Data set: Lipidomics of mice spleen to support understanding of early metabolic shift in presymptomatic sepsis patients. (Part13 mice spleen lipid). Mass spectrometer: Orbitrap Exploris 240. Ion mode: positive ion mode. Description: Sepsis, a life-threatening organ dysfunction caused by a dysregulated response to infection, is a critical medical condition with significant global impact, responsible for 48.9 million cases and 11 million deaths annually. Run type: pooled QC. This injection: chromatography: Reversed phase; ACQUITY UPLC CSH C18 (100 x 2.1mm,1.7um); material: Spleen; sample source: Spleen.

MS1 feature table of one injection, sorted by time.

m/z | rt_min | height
727.143 | 4.40 | 2.4e5
667.177 | 4.41 | 4.7e5
1006.769 | 4.41 | 4.0e5
788.544 | 4.42 | 1.6e6
496.472 | 4.42 | 4.0e5
730.245 | 4.42 | 2.8e5
780.191 | 4.42 | 2.4e5
758.276 | 4.42 | 2.1e5
771.517 | 4.43 | 4.8e5
337.274 | 4.43 | 3.0e5
793.499 | 4.43 | 2.7e5
445.120 | 4.46 | 9.3e5
580.228 | 4.47 | 4.2e5
355.070 | 4.47 | 2.6e5
972.163 | 4.48 | 2.0e5
711.346 | 4.49 | 2.0e5
843.602 | 4.51 | 1.5e6
857.615 | 4.51 | 1.1e6
842.579 | 4.51 | 5.1e5
828.565 | 4.51 | 3.6e5
806.507 | 4.51 | 2.2e5
219.174 | 4.51 | 2.0e5
815.567 | 4.51 | 1.9e5
827.566 | 4.52 | 2.6e5
823.604 | 4.55 | 9.6e5
412.306 | 4.55 | 4.8e5
299.062 | 4.55 | 4.0e5
501.390 | 4.55 | 2.3e5
787.597 | 4.55 | 1.9e5
557.451 | 4.55 | 1.9e5
203.086 | 4.55 | 1.7e5
202.078 | 4.57 | 9.5e5
654.210 | 4.57 | 2.9e5
599.134 | 4.57 | 1.8e5
297.082 | 4.58 | 3.1e5
862.559 | 4.58 | 2.5e5
838.560 | 4.58 | 1.9e5
736.543 | 4.59 | 3.1e5
658.439 | 4.61 | 1.1e6
585.349 | 4.61 | 4.6e5
832.511 | 4.61 | 3.1e5
888.575 | 4.67 | 4.6e5
535.170 | 4.72 | 3.2e5
446.121 | 4.73 | 1.1e6
360.363 | 4.74 | 7.8e5
224.128 | 4.75 | 1.1e6
372.101 | 4.75 | 9.5e5
356.070 | 4.75 | 8.7e5
745.194 | 4.75 | 7.5e5
268.978 | 4.75 | 6.8e5
371.101 | 4.76 | 1.9e6
359.028 | 4.76 | 1.1e6
297.082 | 4.76 | 1.0e6
227.451 | 4.76 | 9.7e5
389.112 | 4.76 | 7.5e5
447.118 | 4.76 | 6.1e5
300.061 | 4.76 | 4.2e5
803.244 | 4.78 | 1.8e6
817.260 | 4.78 | 1.5e6
429.089 | 4.78 | 7.2e5
285.010 | 4.78 | 6.0e5
699.503 | 4.79 | 1.2e6
223.063 | 4.79 | 9.8e5
225.043 | 4.79 | 7.9e5
519.139 | 4.79 | 6.2e5
653.441 | 4.81 | 1.1e6
712.515 | 4.82 | 1.2e6
704.212 | 4.82 | 4.1e5
696.482 | 4.82 | 2.5e5
628.195 | 4.82 | 2.1e5
432.280 | 4.83 | 2.2e5
828.554 | 4.84 | 3.7e5
573.126 | 4.84 | 2.2e5
438.379 | 4.84 | 2.0e5
239.149 | 4.84 | 2.0e5
821.534 | 4.85 | 2.4e5
376.313 | 4.86 | 1.2e6
838.559 | 4.86 | 1.2e6
843.515 | 4.86 | 1.7e5
588.454 | 4.87 | 3.6e5
515.365 | 4.87 | 1.8e5
608.465 | 4.89 | 2.3e5
790.211 | 4.93 | 1.2e6
746.155 | 4.93 | 5.0e5
783.110 | 4.93 | 4.3e5
864.575 | 4.94 | 5.8e5
745.154 | 4.94 | 5.1e5
784.110 | 4.94 | 3.5e5
804.223 | 4.94 | 2.7e5
614.469 | 4.94 | 2.0e5
696.484 | 4.95 | 5.7e5
738.524 | 4.95 | 1.8e5
752.546 | 4.96 | 7.8e5
836.199 | 4.96 | 6.6e5
645.476 | 4.98 | 8.8e5
430.653 | 4.98 | 4.3e5
519.139 | 5.00 | 5.1e5
503.108 | 5.00 | 2.4e5
754.540 | 5.02 | 2.3e5
878.570 | 5.04 | 8.7e5
804.554 | 5.07 | 7.1e5
469.365 | 5.11 | 3.1e5
675.544 | 5.11 | 2.7e5
566.213 | 5.11 | 1.8e5
429.373 | 5.12 | 6.8e5
448.391 | 5.12 | 2.2e5
840.575 | 5.13 | 8.1e5
814.559 | 5.15 | 1.0e6
797.533 | 5.15 | 2.6e5
684.455 | 5.15 | 2.5e5
535.170 | 5.17 | 2.8e5
778.538 | 5.18 | 4.5e5
900.560 | 5.18 | 2.3e5
788.544 | 5.19 | 2.6e5
599.365 | 5.19 | 2.4e5
926.249 | 5.19 | 2.2e5
672.454 | 5.21 | 4.9e5
650.470 | 5.23 | 4.3e5
577.381 | 5.23 | 2.3e5
678.507 | 5.24 | 3.6e5
686.182 | 5.26 | 1.2e6
669.155 | 5.26 | 4.3e5
645.475 | 5.26 | 2.4e5
780.554 | 5.27 | 1.0e6
804.226 | 5.30 | 1.3e6
783.110 | 5.30 | 1.0e6
767.135 | 5.30 | 7.8e5
763.544 | 5.30 | 5.6e5
818.241 | 5.30 | 5.4e5
819.242 | 5.30 | 4.6e5
701.559 | 5.33 | 1.7e6
462.147 | 5.33 | 1.4e6
612.200 | 5.33 | 3.1e5
790.559 | 5.34 | 1.8e6
445.120 | 5.34 | 8.4e5
795.514 | 5.34 | 3.0e5
339.289 | 5.34 | 2.3e5
755.520 | 5.34 | 2.1e5
337.274 | 5.34 | 1.9e5
773.533 | 5.35 | 7.0e5
811.480 | 5.35 | 1.7e5
804.554 | 5.37 | 1.6e6
808.512 | 5.37 | 1.5e6
553.895 | 5.37 | 1.8e5
426.431 | 5.38 | 5.8e5
942.227 | 5.40 | 2.5e5
752.536 | 5.41 | 2.3e5
593.158 | 5.42 | 1.4e6
684.454 | 5.42 | 1.1e6
912.197 | 5.42 | 8.9e5
355.070 | 5.42 | 4.4e5
712.293 | 5.42 | 2.9e5
968.261 | 5.42 | 2.4e5
726.305 | 5.42 | 2.4e5
765.634 | 5.42 | 2.2e5
804.265 | 5.42 | 2.2e5
650.471 | 5.42 | 2.1e5
656.425 | 5.42 | 1.8e5
704.523 | 5.44 | 1.1e6
202.078 | 5.44 | 1.0e6
611.365 | 5.44 | 4.4e5
940.230 | 5.44 | 2.7e5
691.171 | 5.44 | 2.5e5
203.086 | 5.44 | 2.5e5
728.523 | 5.46 | 3.9e5
716.229 | 5.46 | 3.2e5
717.230 | 5.46 | 2.7e5
512.416 | 5.46 | 1.8e5
419.314 | 5.47 | 3.0e5
427.378 | 5.49 | 3.3e5
449.360 | 5.49 | 2.7e5
500.467 | 5.49 | 2.6e5
472.436 | 5.49 | 2.0e5
880.585 | 5.50 | 3.1e5
837.620 | 5.51 | 5.8e5
834.528 | 5.51 | 5.8e5
859.533 | 5.52 | 5.2e5
881.515 | 5.52 | 3.9e5
599.504 | 5.52 | 3.6e5
752.535 | 5.53 | 2.3e5
897.481 | 5.53 | 2.1e5
832.295 | 5.53 | 2.0e5
790.212 | 5.55 | 1.3e6
818.241 | 5.55 | 5.2e5
767.136 | 5.55 | 3.2e5
804.227 | 5.56 | 4.8e5
783.110 | 5.56 | 3.1e5
345.604 | 5.56 | 2.3e5
745.154 | 5.56 | 1.9e5
517.903 | 5.57 | 1.5e6
1034.798 | 5.57 | 4.1e5
650.470 | 5.63 | 3.0e5
912.197 | 5.67 | 1.1e6
968.260 | 5.67 | 5.3e5
612.200 | 5.67 | 3.8e5
954.243 | 5.67 | 1.9e5
955.244 | 5.67 | 1.9e5
940.229 | 5.68 | 7.6e5
923.499 | 5.68 | 1.8e5
907.530 | 5.69 | 3.0e5
625.519 | 5.69 | 2.6e5
886.553 | 5.69 | 2.3e5
726.530 | 5.70 | 5.3e5
739.376 | 5.70 | 1.8e5
754.564 | 5.71 | 1.4e6
698.499 | 5.71 | 9.6e5
740.547 | 5.71 | 2.4e5
604.497 | 5.71 | 2.2e5
762.507 | 5.72 | 5.7e5
852.555 | 5.72 | 4.7e5
885.549 | 5.72 | 4.3e5
840.574 | 5.73 | 2.4e5
802.536 | 5.73 | 2.3e5
816.575 | 5.73 | 1.9e5
812.523 | 5.74 | 9.9e5
714.214 | 5.74 | 6.8e5
806.496 | 5.74 | 2.4e5
832.295 | 5.74 | 1.9e5
864.232 | 5.75 | 2.9e5
837.200 | 5.77 | 8.9e5
836.199 | 5.78 | 1.0e6
804.553 | 5.79 | 4.4e5
686.470 | 5.79 | 1.9e5
940.229 | 5.83 | 7.9e5
968.260 | 5.84 | 1.2e6
954.244 | 5.84 | 3.3e5
858.482 | 5.84 | 2.3e5
933.128 | 5.84 | 1.8e5
914.544 | 5.85 | 3.3e5
689.559 | 5.86 | 1.3e6
654.247 | 5.88 | 1.3e6
942.228 | 5.88 | 6.6e5
445.120 | 5.88 | 3.5e5
790.576 | 5.88 | 2.5e5
445.368 | 5.88 | 1.9e5
355.070 | 5.88 | 1.8e5
371.101 | 5.89 | 8.9e5
857.589 | 5.89 | 5.1e5
787.065 | 5.89 | 2.1e5
878.575 | 5.90 | 4.6e5
417.330 | 5.90 | 1.8e5
810.528 | 5.91 | 7.8e5
525.046 | 5.91 | 2.3e5
792.553 | 5.92 | 3.6e5
928.591 | 5.92 | 2.0e5
517.903 | 5.93 | 4.6e5
368.389 | 5.93 | 3.9e5
1034.798 | 5.93 | 1.9e5
760.512 | 5.94 | 6.8e5
790.212 | 5.96 | 5.8e5
778.536 | 5.99 | 3.4e5
670.242 | 5.99 | 3.3e5
692.523 | 5.99 | 2.9e5
804.225 | 5.99 | 2.4e5
783.110 | 5.99 | 2.1e5
593.158 | 6.00 | 8.7e5
685.187 | 6.08 | 1.2e6
856.585 | 6.08 | 1.1e6
730.244 | 6.08 | 2.8e5
371.240 | 6.08 | 2.3e5
847.604 | 6.08 | 2.1e5
828.552 | 6.09 | 1.1e6
595.136 | 6.09 | 7.1e5
723.143 | 6.09 | 4.1e5
686.186 | 6.11 | 1.0e6
877.261 | 6.14 | 1.3e6
891.277 | 6.14 | 1.1e6
782.560 | 6.14 | 9.4e5
867.265 | 6.14 | 4.9e5
299.062 | 6.15 | 1.6e6
852.166 | 6.15 | 1.4e6
738.507 | 6.15 | 1.2e6
853.142 | 6.15 | 9.8e5
857.203 | 6.15 | 9.3e5
268.978 | 6.15 | 8.0e5
851.635 | 6.15 | 7.6e5
445.120 | 6.15 | 7.5e5
212.566 | 6.15 | 7.1e5
790.529 | 6.15 | 4.6e5
213.065 | 6.15 | 4.4e5
786.528 | 6.15 | 4.0e5
212.810 | 6.15 | 3.8e5
355.070 | 6.16 | 1.8e6
359.028 | 6.16 | 1.4e6
819.208 | 6.16 | 7.5e5
285.009 | 6.16 | 7.0e5
212.816 | 6.16 | 5.6e5
212.560 | 6.16 | 5.3e5
664.485 | 6.16 | 4.8e5
429.089 | 6.16 | 4.7e5
225.043 | 6.16 | 4.5e5
308.025 | 6.16 | 4.0e5
203.086 | 6.17 | 1.8e6
832.584 | 6.17 | 1.7e6
865.267 | 6.17 | 1.3e6
864.266 | 6.17 | 1.1e6
356.070 | 6.17 | 7.6e5
227.449 | 6.17 | 6.3e5
371.101 | 6.17 | 5.8e5
911.311 | 6.18 | 9.5e5
858.201 | 6.18 | 5.7e5
776.232 | 6.19 | 4.5e5
350.892 | 6.20 | 3.5e5
482.405 | 6.20 | 2.9e5
718.538 | 6.21 | 7.3e5
842.591 | 6.22 | 6.5e5
564.251 | 6.24 | 4.5e5
654.247 | 6.25 | 2.5e5
519.139 | 6.26 | 3.8e5
288.922 | 6.26 | 2.6e5
609.189 | 6.27 | 2.5e5
655.247 | 6.27 | 1.9e5
751.583 | 6.28 | 7.3e5
282.905 | 6.28 | 2.9e5
376.797 | 6.28 | 2.2e5
726.141 | 6.29 | 4.1e5
376.295 | 6.29 | 2.6e5
744.260 | 6.30 | 1.3e6
758.276 | 6.31 | 2.9e5
563.074 | 6.31 | 2.0e5
716.230 | 6.31 | 1.8e5
723.143 | 6.32 | 1.5e6
707.169 | 6.32 | 5.2e5
727.139 | 6.32 | 2.6e5
579.106 | 6.32 | 2.2e5
804.551 | 6.33 | 7.8e5
739.526 | 6.33 | 3.2e5
890.575 | 6.33 | 2.8e5
866.523 | 6.33 | 2.5e5
726.530 | 6.34 | 1.6e6
865.229 | 6.34 | 4.1e5
222.112 | 6.34 | 2.3e5
836.199 | 6.35 | 1.5e6
837.199 | 6.35 | 1.3e6
740.548 | 6.35 | 9.4e5
681.472 | 6.35 | 6.4e5
912.197 | 6.35 | 5.2e5
819.172 | 6.35 | 3.7e5
810.601 | 6.35 | 2.9e5
968.260 | 6.35 | 2.6e5
778.231 | 6.35 | 2.4e5
810.529 | 6.35 | 1.8e5
768.553 | 6.37 | 1.8e6
864.228 | 6.37 | 4.6e5
940.229 | 6.37 | 1.9e5
786.528 | 6.38 | 3.5e5
941.230 | 6.38 | 1.9e5
714.507 | 6.41 | 3.7e5
450.431 | 6.43 | 9.5e5
413.299 | 6.43 | 2.0e5
856.585 | 6.45 | 4.7e5
629.216 | 6.45 | 3.6e5
522.150 | 6.46 | 4.9e5
654.247 | 6.46 | 2.4e5
760.201 | 6.48 | 3.8e5
761.201 | 6.48 | 3.2e5
560.903 | 6.48 | 2.7e5
892.258 | 6.48 | 2.0e5
628.216 | 6.50 | 8.9e5
872.573 | 6.51 | 2.9e5
786.503 | 6.51 | 1.8e5
728.230 | 6.54 | 9.5e5
716.229 | 6.54 | 8.6e5
729.229 | 6.54 | 7.6e5
758.276 | 6.55 | 1.2e6
687.185 | 6.55 | 1.2e6
759.277 | 6.55 | 1.0e6
769.140 | 6.55 | 2.7e5
475.003 | 6.55 | 2.2e5
612.163 | 6.55 | 1.8e5
686.187 | 6.56 | 1.6e6
579.106 | 6.56 | 6.2e5
656.195 | 6.56 | 2.0e5
563.074 | 6.57 | 7.9e5
651.145 | 6.57 | 7.9e5
652.146 | 6.57 | 7.1e5
871.570 | 6.57 | 5.8e5
655.194 | 6.57 | 2.8e5
888.596 | 6.57 | 2.7e5
792.576 | 6.58 | 1.0e6
775.548 | 6.58 | 6.7e5
376.396 | 6.58 | 5.1e5
797.530 | 6.58 | 2.2e5
686.556 | 6.59 | 2.5e5
569.541 | 6.59 | 2.2e5
614.484 | 6.59 | 1.7e5
798.527 | 6.61 | 1.6e6
370.355 | 6.61 | 1.0e6
812.544 | 6.61 | 7.8e5
912.197 | 6.61 | 7.1e5
738.507 | 6.61 | 7.0e5
814.539 | 6.61 | 5.5e5
740.559 | 6.61 | 4.8e5
732.544 | 6.61 | 3.2e5
778.537 | 6.61 | 2.8e5
339.289 | 6.61 | 2.8e5
897.586 | 6.61 | 2.5e5
776.521 | 6.61 | 2.3e5
947.334 | 6.61 | 1.8e5
773.550 | 6.61 | 1.7e5
